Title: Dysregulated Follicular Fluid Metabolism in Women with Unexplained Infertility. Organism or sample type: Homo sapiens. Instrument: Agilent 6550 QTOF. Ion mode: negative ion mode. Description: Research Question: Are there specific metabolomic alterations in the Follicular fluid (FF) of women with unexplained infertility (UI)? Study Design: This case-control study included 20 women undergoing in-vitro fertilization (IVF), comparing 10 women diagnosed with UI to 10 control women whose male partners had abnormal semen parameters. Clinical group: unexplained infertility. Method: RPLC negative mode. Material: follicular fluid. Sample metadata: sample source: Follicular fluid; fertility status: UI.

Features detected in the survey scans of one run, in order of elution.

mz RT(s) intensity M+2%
594.9888 372 7.4e2 -
136.8634 372 7.3e2 -
740.3556 375 2.4e3 -
278.9879 375 1.5e3 -
443.1034 375 1.5e3 -
392.9936 375 1.3e3 -
555.0070 375 9.3e2 -
495.1188 375 9.3e2 -
521.0154 375 9.2e2 -
353.2263 375 8.7e2 -
596.9850 375 8.4e2 -
194.9867 375 8.1e2 -
229.0526 375 7.9e2 -
579.0102 375 7.2e2 -
365.1886 376 3.4e3 -
762.3380 376 2.1e3 -
314.9869 376 1.8e3 -
340.9969 376 1.7e3 -
438.9969 376 1.6e3 -
376.9922 376 1.4e3 -
463.0087 376 1.4e3 -
236.9945 376 1.0e3 -
819.2821 376 9.8e2 -
403.1648 376 8.7e2 -
557.0101 376 8.4e2 -
445.1026 376 8.3e2 -
219.0041 376 7.1e2 -
441.2088 376 6.3e2 -
239.1640 378 2.5e3 -
463.0889 378 1.9e3 -
489.0926 378 1.9e3 -
328.9894 378 1.6e3 -
562.2932 378 1.6e3 -
350.9963 378 1.5e3 -
326.9909 378 1.3e3 -
507.0090 378 1.2e3 -
240.9896 378 1.2e3 -
312.9992 378 1.1e3 -
642.2813 378 9.0e2 -
279.1567 378 6.9e2 -
833.4153 378 6.6e2 -
545.0313 382 2.0e3 -
390.9964 382 1.8e3 -
226.8676 382 1.7e3 -
302.9878 382 1.6e3 -
486.0896 382 1.4e3 -
230.9914 382 1.3e3 -
523.0139 382 1.2e3 -
741.3551 382 1.1e3 -
194.0814 382 1.1e3 -
383.1861 382 8.7e2 -
327.1633 382 8.4e2 -
459.1431 382 8.2e2 -
257.1746 383 2.4e3 -
431.1346 383 1.8e3 -
290.9880 383 1.7e3 -
306.9906 383 1.5e3 -
511.2517 383 1.4e3 -
311.1850 383 1.3e3 -
310.8374 383 1.0e3 -
162.9979 383 1.0e3 -
260.9928 383 9.6e2 -
553.0133 383 9.6e2 -
233.1537 383 9.2e2 -
491.0999 383 9.0e2 -
579.0210 383 9.0e2 -
819.2920 383 8.9e2 -
226.9912 383 7.6e2 -
501.2250 386 2.2e3 45
322.9950 386 1.9e3 -
835.4281 386 1.5e3 -
493.0097 386 1.5e3 -
499.0132 386 1.4e3 -
361.2364 386 1.3e3 -
451.1692 386 1.1e3 -
320.9904 386 1.0e3 -
598.9922 386 9.1e2 -
501.0183 387 1.4e3 -
488.0879 387 1.4e3 -
252.9910 387 1.3e3 -
409.1660 387 1.2e3 -
760.4196 387 9.7e2 -
131.8892 387 8.8e2 -
323.1802 387 8.4e2 -
379.1188 387 8.2e2 -
230.8625 387 7.0e2 -
583.1703 387 6.8e2 -
395.2048 389 2.3e3 -
477.0361 389 1.8e3 -
493.2437 389 1.8e3 -
148.8901 389 1.7e3 -
163.8394 389 1.7e3 -
385.2061 389 1.6e3 -
426.2149 389 1.3e3 -
518.2634 389 7.4e2 -
346.8903 389 7.2e2 -
508.2604 389 6.8e2 -
207.0042 389 6.4e2 -
615.0164 389 5.9e2 -
158.8455 393 3.2e3 -
